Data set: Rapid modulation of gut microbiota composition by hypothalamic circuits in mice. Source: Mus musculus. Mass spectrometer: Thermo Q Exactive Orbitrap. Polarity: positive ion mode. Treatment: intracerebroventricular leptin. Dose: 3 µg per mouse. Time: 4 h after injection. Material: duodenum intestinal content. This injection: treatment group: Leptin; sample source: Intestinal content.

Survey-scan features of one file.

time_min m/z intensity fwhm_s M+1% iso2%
9.61 201.1232 1.8e5 26 - -
9.61 378.1671 1.5e5 23 - -
9.61 127.0864 1.4e5 55 - -
9.61 305.1899 1.3e5 36 - -
9.61 197.0008 1.3e5 36 - -
9.61 287.1791 1.0e5 36 - -
9.61 217.1180 9.8e4 36 - -
9.61 92.0368 9.3e4 62 - -
9.61 333.1845 9.1e4 29 - -
9.61 380.1810 7.9e4 36 - -
9.61 502.4976 7.6e4 39 - -
9.66 118.1211 9.0e5 13 - -
9.66 644.3601 2.3e5 13 - -
9.66 492.2452 2.1e5 26 - -
9.66 118.0992 2.0e5 13 - -
9.66 474.2551 1.2e5 26 - -
9.66 107.0603 8.1e4 39 - -
9.66 168.1230 7.9e4 32 - -
9.66 180.1016 7.0e4 39 - -
9.72 316.1863 1.5e6 13 - -
9.72 359.2283 5.6e5 19 26 -
9.72 336.1582 5.5e5 19 - -
9.72 242.1492 2.3e5 19 - -
9.72 186.1487 2.3e5 16 - -
9.72 486.2919 2.0e5 16 - -
9.72 294.1811 1.8e5 16 - -
9.72 520.2764 1.8e5 19 - -
9.72 106.0525 9.0e4 19 - -
9.77 148.0603 8.3e5 19 - -
9.77 272.1601 7.9e5 13 - -
9.77 77.0790 7.8e5 13 - -
9.77 334.1967 7.6e5 10 - -
9.77 136.0617 6.6e5 87 - -
9.77 116.0818 6.1e5 13 - -
9.77 472.2759 6.0e5 16 - -
9.77 399.2708 4.6e5 10 - -
9.77 547.3081 4.3e5 10 - -
9.77 458.2602 4.3e5 16 - -
9.77 361.2077 3.6e5 48 - -
9.77 613.2818 3.3e5 16 - -
9.77 371.2650 3.3e5 10 - -
9.77 200.1645 2.3e5 29 - -
9.77 243.1336 2.1e5 16 - -
9.77 348.1583 2.1e5 10 - -
9.77 173.1284 2.0e5 16 - -
9.77 415.2660 1.6e5 16 - -
9.77 487.2870 1.5e5 13 - -
9.77 490.2870 1.5e5 29 - -
9.77 150.0764 1.1e5 13 - -
9.77 125.0708 1.0e5 58 - -
9.77 173.0920 1.0e5 19 - -
9.77 156.1383 9.3e4 36 - -
9.77 110.0599 9.1e4 13 - -
9.77 134.0811 8.7e4 13 - -
9.77 175.1088 8.5e4 29 - -
9.77 126.0662 8.4e4 39 - -
9.77 441.2155 8.0e4 26 - -
9.77 224.0116 7.9e4 29 - -
9.77 229.1181 7.8e4 13 - -
9.77 155.1178 7.7e4 65 - -
9.77 212.1491 7.1e4 26 - -
9.77 100.1121 6.4e4 36 - -
9.77 105.0698 5.0e4 29 - -
9.82 294.1443 1.5e6 10 - -
9.82 343.1972 1.1e6 13 14 -
9.82 144.9821 1.0e6 64 - -
9.82 261.1442 7.1e5 13 - -
9.82 332.1810 5.7e5 36 - -
9.82 587.3032 5.7e5 13 - -
9.82 146.9803 4.6e5 64 - -
9.82 462.2372 3.8e5 10 - -
9.82 88.0393 3.6e5 90 - -
9.82 447.2445 3.5e5 13 - -
9.82 306.1444 3.5e5 10 - -
9.82 423.2345 3.1e5 13 - -
9.82 401.2752 2.9e5 13 - -
9.82 402.2337 2.2e5 22 - -
9.82 409.2438 2.2e5 41 - -
9.82 139.0502 1.9e5 36 - -
9.82 531.3125 1.9e5 26 - -
9.82 142.1226 1.9e5 26 - -
9.82 332.1700 1.2e5 16 - -
9.82 454.2652 1.2e5 45 - -
9.82 184.9854 9.9e4 45 - -
9.82 98.0601 7.3e4 13 - -
9.82 181.1335 5.2e4 39 - -
9.88 158.1175 1.8e6 16 - -
9.88 290.1706 1.6e6 16 13 -
9.88 83.0628 7.0e5 74 - -
9.88 118.0640 4.2e5 19 - -
9.88 272.1965 4.2e5 10 - -
9.88 407.1945 2.4e5 10 - -
9.88 555.3138 1.5e5 16 - -
9.88 527.3541 1.5e5 13 - -
9.88 344.1808 1.1e5 32 - -
9.93 191.1048 1.2e6 10 - -
9.93 331.1970 7.1e5 22 - -
9.93 121.0647 6.7e5 13 - -
9.93 324.1549 5.1e5 19 - -
9.98 118.0763 9.7e5 9 - -
9.98 388.2179 6.7e5 16 - -
9.98 414.2339 1.9e5 19 - -
9.98 67.0292 1.4e5 54 - -
10.04 90.0549 1.6e6 55 - -
10.04 132.0965 9.8e5 28 - -
10.04 253.1177 8.6e5 13 - -
10.04 134.1061 7.0e5 38 - -
10.04 282.1192 3.6e5 13 - -
10.04 92.1102 3.1e5 41 - -
10.04 82.0418 3.0e5 57 - -
10.04 780.3373 2.8e5 19 - -
10.04 76.0393 2.7e5 93 - -
10.04 192.1016 2.7e5 22 - -
10.04 304.1322 2.3e5 16 - -
10.04 92.0023 2.2e5 16 - -
10.04 129.1044 2.0e5 38 - -
10.04 209.0919 1.8e5 51 - -
10.09 216.0978 1.8e6 9 - -
10.09 156.0421 5.1e5 22 - -
10.14 317.1816 1.2e6 16 - -
10.14 152.0704 1.0e6 19 - -
10.14 117.1025 8.9e5 13 - -
10.14 177.1344 6.2e5 13 - -
10.14 233.1494 5.5e5 19 - -
10.14 473.2710 3.5e5 9 - -
10.14 83.0403 2.7e5 70 - -
10.14 234.1487 2.1e5 25 - -
10.14 354.3362 1.7e5 70 - -
10.19 75.0756 1.7e6 9 - -
10.19 60.0559 1.0e6 13 - -
10.19 124.0887 6.8e5 9 - -
10.19 71.0686 6.1e5 9 - -
10.19 148.0969 4.9e5 13 - -
10.19 121.0870 4.9e5 9 - -
10.19 347.1919 3.0e5 19 - -
10.19 302.1705 2.4e5 32 - -
10.19 402.2339 2.3e5 22 - -
10.19 143.0814 2.1e5 13 - -
10.19 306.2783 8.2e4 22 - -
10.25 133.0317 1.3e6 57 - -
10.25 246.1445 1.2e6 13 - -
10.25 161.0919 7.4e5 16 - -
10.25 138.1157 5.8e5 70 - -
10.25 320.1812 4.3e5 29 - -
10.25 116.1068 4.3e5 44 - -
10.25 206.1174 3.3e5 67 - -
10.25 138.0485 2.8e5 44 - -
10.25 517.2981 2.3e5 32 - -
10.25 759.5706 1.8e5 25 - -
10.25 61.0286 1.5e5 25 - -
10.25 98.0600 1.3e5 22 - -
10.25 437.2024 1.3e5 16 - -
10.25 84.0664 9.6e4 35 - -
10.30 76.0757 1.1e6 13 - -
10.30 115.0866 6.3e5 13 - -
10.30 247.1286 4.7e5 19 - -
10.30 387.2596 3.3e5 16 - -
10.30 141.1023 7.7e4 16 - -
10.35 104.0735 7.4e5 10 - -
10.35 132.0971 6.8e5 57 - -
10.35 196.0968 6.2e5 13 - -
10.35 105.0676 6.0e5 13 - -
10.35 468.3178 5.9e5 13 - -
10.35 88.0474 5.9e5 10 - -
10.35 334.1392 5.2e5 22 - -
10.35 515.2817 3.9e5 22 43 -
10.35 318.1655 2.9e5 29 - -
10.35 104.0989 2.7e5 10 - -
10.35 80.0495 2.1e5 167 - -
10.35 104.0655 2.1e5 13 - -
10.35 166.0789 1.9e5 16 - -
10.35 195.1224 1.3e5 19 - -
10.35 200.1642 1.3e5 19 - -
10.40 79.9897 1.5e6 13 - -
10.40 79.0291 8.2e5 144 - -
10.40 309.1375 7.8e5 13 16 -
10.40 94.0526 6.0e5 199 - -
10.40 106.0862 4.2e5 13 - -
10.40 373.2075 3.7e5 25 - -
10.40 142.0860 3.5e5 25 - -
10.40 405.2338 3.0e5 22 - -
10.40 274.0222 2.7e5 22 - -
10.40 458.2966 2.6e5 19 - -
10.40 127.0865 2.6e5 22 - -
10.40 104.0426 2.5e5 22 - -
10.40 83.0638 2.1e5 32 - -
10.40 194.1174 2.1e5 74 - -
10.40 616.3288 2.0e5 16 - -
10.40 158.0680 1.9e5 38 - -
10.40 257.1604 1.6e5 16 - -
10.40 190.0895 1.6e5 19 - -
10.40 155.0687 1.5e5 38 - -
10.40 226.1183 1.5e5 86 - -
10.40 201.1232 1.5e5 22 - -
10.40 150.0521 1.4e5 13 - -
10.40 150.0764 1.4e5 16 - -
10.40 782.5663 1.4e5 19 - -
10.40 106.0524 1.1e5 29 - -
10.40 145.1335 1.0e5 13 - -
10.40 400.2178 8.1e4 13 - -
